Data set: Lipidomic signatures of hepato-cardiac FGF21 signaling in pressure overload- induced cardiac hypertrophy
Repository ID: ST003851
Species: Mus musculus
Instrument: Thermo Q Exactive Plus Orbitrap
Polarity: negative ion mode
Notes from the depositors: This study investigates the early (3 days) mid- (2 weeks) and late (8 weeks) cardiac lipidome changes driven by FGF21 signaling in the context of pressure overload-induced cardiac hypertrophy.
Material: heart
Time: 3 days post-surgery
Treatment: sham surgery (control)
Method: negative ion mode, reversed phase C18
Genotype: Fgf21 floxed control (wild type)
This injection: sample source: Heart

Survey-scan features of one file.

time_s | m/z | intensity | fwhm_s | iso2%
512 | 385.011 | 8.5e4 | 32 | -
512 | 263.015 | 7.8e4 | 11 | -
512 | 158.892 | 7.4e4 | 44 | -
512 | 591.028 | 6.4e4 | 20 | -
513 | 159.893 | 1.5e5 | 26 | -
513 | 317.005 | 7.6e4 | 25 | -
513 | 615.046 | 7.5e4 | 38 | -
513 | 477.018 | 6.5e4 | 29 | -
513 | 742.531 | 6.4e4 | 17 | -
513 | 363.009 | 1.1e5 | 7 | -
513 | 230.988 | 8.9e4 | 12 | -
513 | 216.992 | 7.6e4 | 39 | -
513 | 509.044 | 7.5e4 | 17 | -
513 | 212.997 | 7.2e4 | 11 | -
513 | 231.008 | 6.3e4 | 10 | -
514 | 822.439 | 2.1e5 | 13 | -
514 | 932.543 | 1.5e5 | 10 | -
514 | 947.582 | 1.0e5 | 18 | -
514 | 887.565 | 1.0e5 | 9 | -
514 | 289.012 | 8.8e4 | 4 | -
514 | 523.040 | 8.5e4 | 22 | -
514 | 557.025 | 7.8e4 | 28 | -
514 | 643.041 | 7.8e4 | 13 | -
514 | 589.032 | 7.1e4 | 20 | -
514 | 200.939 | 6.2e4 | 8 | -
515 | 868.565 | 2.4e5 | 13 | 38
515 | 597.055 | 8.2e4 | 23 | -
515 | 479.015 | 7.9e4 | 8 | -
515 | 609.019 | 7.9e4 | 17 | -
515 | 872.444 | 1.9e5 | 5 | -
515 | 820.552 | 1.4e5 | 6 | -
515 | 156.894 | 1.2e5 | 19 | -
515 | 469.030 | 1.2e5 | 41 | -
515 | 198.941 | 1.0e5 | 18 | -
515 | 367.004 | 6.8e4 | 28 | -
515 | 715.576 | 6.4e4 | 8 | -
516 | 877.738 | 1.0e5 | 11 | -
516 | 235.000 | 9.7e4 | 71 | -
516 | 365.025 | 9.7e4 | 32 | -
516 | 481.030 | 7.4e4 | 25 | -
516 | 391.002 | 6.3e4 | 4 | -
517 | 501.036 | 1.1e5 | 64 | -
517 | 159.065 | 9.9e4 | 4 | -
517 | 361.012 | 9.5e4 | 5 | -
517 | 543.047 | 8.4e4 | 37 | -
517 | 206.942 | 8.4e4 | 18 | -
517 | 190.887 | 9.7e4 | 41 | -
517 | 199.001 | 6.3e4 | 7 | -
518 | 162.892 | 2.2e5 | 21 | -
518 | 551.033 | 9.6e4 | 26 | -
518 | 262.995 | 9.6e4 | 69 | -
518 | 188.887 | 8.5e4 | 8 | -
518 | 1029.526 | 8.3e4 | 5 | -
518 | 202.939 | 1.7e5 | 7 | -
518 | 883.605 | 1.6e5 | 10 | -
518 | 201.940 | 1.4e5 | 9 | -
518 | 161.893 | 1.0e5 | 21 | -
518 | 451.003 | 9.8e4 | 6 | -
518 | 718.525 | 7.9e4 | 5 | -
518 | 269.005 | 7.9e4 | 25 | -
518 | 793.549 | 7.8e4 | 12 | -
518 | 896.586 | 7.2e4 | 5 | -
518 | 862.598 | 7.1e4 | 10 | -
518 | 200.939 | 6.6e4 | 13 | -
519 | 541.031 | 9.5e4 | 19 | -
519 | 211.001 | 6.6e4 | 9 | -
519 | 593.025 | 6.4e4 | 6 | -
520 | 206.972 | 1.2e5 | 37 | -
520 | 371.015 | 1.2e5 | 4 | -
520 | 483.046 | 1.1e5 | 3 | -
520 | 625.050 | 1.1e5 | 18 | -
520 | 597.019 | 9.7e4 | 47 | -
520 | 527.015 | 8.2e4 | 38 | -
520 | 413.025 | 7.5e4 | 17 | -
520 | 171.006 | 7.3e4 | 31 | -
520 | 531.027 | 7.1e4 | 39 | -
521 | 295.001 | 7.5e4 | 44 | -
521 | 295.021 | 6.8e4 | 5 | -
521 | 369.000 | 1.0e5 | 36 | -
521 | 212.997 | 1.0e5 | 5 | -
521 | 533.042 | 8.4e4 | 44 | -
521 | 418.996 | 7.7e4 | 5 | -
521 | 563.016 | 6.8e4 | 6 | -
521 | 561.018 | 6.8e4 | 9 | -
521 | 517.031 | 6.7e4 | 21 | -
521 | 589.032 | 6.6e4 | 31 | -
521 | 344.998 | 6.6e4 | 15 | -
522 | 848.454 | 2.6e5 | 10 | 21
522 | 896.460 | 1.8e5 | 12 | -
522 | 906.614 | 1.6e5 | 10 | -
522 | 204.939 | 1.6e5 | 25 | -
522 | 561.037 | 1.1e5 | 38 | -
522 | 547.021 | 8.4e4 | 82 | -
522 | 579.065 | 8.2e4 | 21 | -
522 | 183.006 | 8.0e4 | 77 | -
522 | 236.995 | 7.5e4 | 6 | -
522 | 559.021 | 7.4e4 | 63 | -
522 | 348.993 | 6.7e4 | 15 | -
522 | 367.004 | 6.5e4 | 9 | -
522 | 693.038 | 6.5e4 | 28 | -
522 | 559.041 | 8.4e4 | 6 | -
522 | 195.006 | 8.2e4 | 20 | -
522 | 495.029 | 6.7e4 | 18 | -
522 | 255.006 | 6.4e4 | 30 | -
522 | 305.003 | 6.3e4 | 5 | -
523 | 305.023 | 1.2e5 | 36 | -
523 | 197.002 | 9.0e4 | 39 | -
523 | 264.991 | 8.1e4 | 85 | -
523 | 595.040 | 6.4e4 | 11 | -
524 | 445.012 | 9.1e4 | 22 | -
524 | 449.023 | 8.0e4 | 42 | -
524 | 1482.090 | 7.8e4 | 8 | -
524 | 637.049 | 7.7e4 | 14 | -
524 | 435.008 | 7.6e4 | 32 | -
524 | 581.044 | 7.1e4 | 15 | -
524 | 439.021 | 7.0e4 | 11 | -
524 | 547.058 | 6.6e4 | 26 | -
525 | 762.536 | 1.7e5 | 12 | -
525 | 633.037 | 9.2e4 | 42 | -
525 | 483.009 | 8.5e4 | 38 | -
525 | 203.940 | 8.1e4 | 19 | -
525 | 613.050 | 6.5e4 | 5 | -
525 | 1029.526 | 8.9e4 | 13 | -
525 | 230.987 | 7.2e4 | 7 | -
525 | 401.043 | 6.5e4 | 13 | -
526 | 229.009 | 1.1e5 | 85 | -
526 | 926.493 | 1.1e5 | 10 | -
526 | 423.008 | 1.1e5 | 26 | -
526 | 336.993 | 6.9e4 | 35 | -
526 | 591.048 | 6.2e4 | 12 | -
526 | 718.541 | 1.7e5 | 12 | -
526 | 477.018 | 8.9e4 | 38 | -
526 | 297.163 | 6.9e4 | 32 | -
526 | 631.041 | 6.9e4 | 7 | -
526 | 629.062 | 6.4e4 | 34 | -
527 | 927.491 | 1.8e5 | 10 | -
527 | 837.586 | 1.2e5 | 13 | -
527 | 176.997 | 1.2e5 | 66 | -
527 | 401.006 | 9.5e4 | 33 | -
527 | 395.015 | 8.7e4 | 18 | -
527 | 863.566 | 8.6e4 | 29 | -
527 | 679.058 | 8.2e4 | 8 | -
527 | 287.013 | 7.4e4 | 34 | -
527 | 669.057 | 6.5e4 | 12 | -
528 | 892.538 | 1.4e5 | 10 | -
528 | 218.988 | 1.4e5 | 27 | -
528 | 451.039 | 1.3e5 | 12 | -
528 | 331.003 | 8.5e4 | 51 | -
528 | 537.018 | 6.7e4 | 10 | -
528 | 571.041 | 6.7e4 | 34 | -
528 | 315.028 | 6.4e4 | 28 | -
528 | 253.010 | 6.3e4 | 34 | -
528 | 187.888 | 6.2e4 | 19 | -
528 | 355.020 | 1.8e5 | 36 | -
528 | 273.017 | 1.3e5 | 36 | -
528 | 487.021 | 1.2e5 | 15 | -
528 | 202.993 | 1.0e5 | 70 | -
528 | 303.007 | 8.4e4 | 32 | -
528 | 164.996 | 7.1e4 | 37 | -
528 | 665.044 | 6.8e4 | 28 | -
529 | 519.027 | 9.2e4 | 35 | -
529 | 377.025 | 8.2e4 | 13 | -
529 | 445.032 | 8.1e4 | 27 | -
529 | 828.577 | 7.9e4 | 13 | -
529 | 846.548 | 7.6e4 | 13 | -
529 | 565.012 | 6.5e4 | 39 | -
529 | 816.577 | 6.3e4 | 12 | -
530 | 836.581 | 2.4e5 | 13 | -
530 | 893.541 | 7.3e4 | 10 | -
530 | 768.532 | 7.2e4 | 12 | -
530 | 385.031 | 6.6e4 | 27 | -
530 | 212.997 | 1.0e5 | 4 | -
530 | 274.996 | 7.7e4 | 16 | -
530 | 463.022 | 6.7e4 | 14 | -
530 | 623.034 | 6.5e4 | 20 | -
531 | 814.598 | 2.6e5 | 13 | -
531 | 341.858 | 1.6e5 | 22 | -
531 | 245.004 | 1.1e5 | 7 | -
531 | 257.005 | 7.3e4 | 43 | -
531 | 473.283 | 7.2e4 | 26 | -
531 | 661.032 | 6.9e4 | 18 | -
531 | 655.041 | 6.8e4 | 16 | -
532 | 850.597 | 1.3e5 | 11 | -
532 | 812.582 | 9.0e4 | 13 | -
532 | 230.988 | 7.6e4 | 11 | -
532 | 345.018 | 6.3e4 | 11 | -
532 | 340.860 | 1.6e5 | 18 | -
532 | 341.004 | 1.4e5 | 31 | -
532 | 513.036 | 7.2e4 | 41 | -
532 | 216.992 | 6.9e4 | 36 | -
532 | 377.005 | 6.2e4 | 15 | -
533 | 222.999 | 1.0e5 | 41 | -
533 | 214.993 | 1.0e5 | 39 | -
533 | 154.991 | 8.2e4 | 23 | -
533 | 204.989 | 7.5e4 | 80 | -
533 | 358.996 | 7.2e4 | 31 | -
533 | 481.030 | 6.5e4 | 24 | -
533 | 381.000 | 6.3e4 | 19 | -
533 | 315.008 | 1.0e5 | 23 | -
533 | 267.006 | 8.9e4 | 46 | -
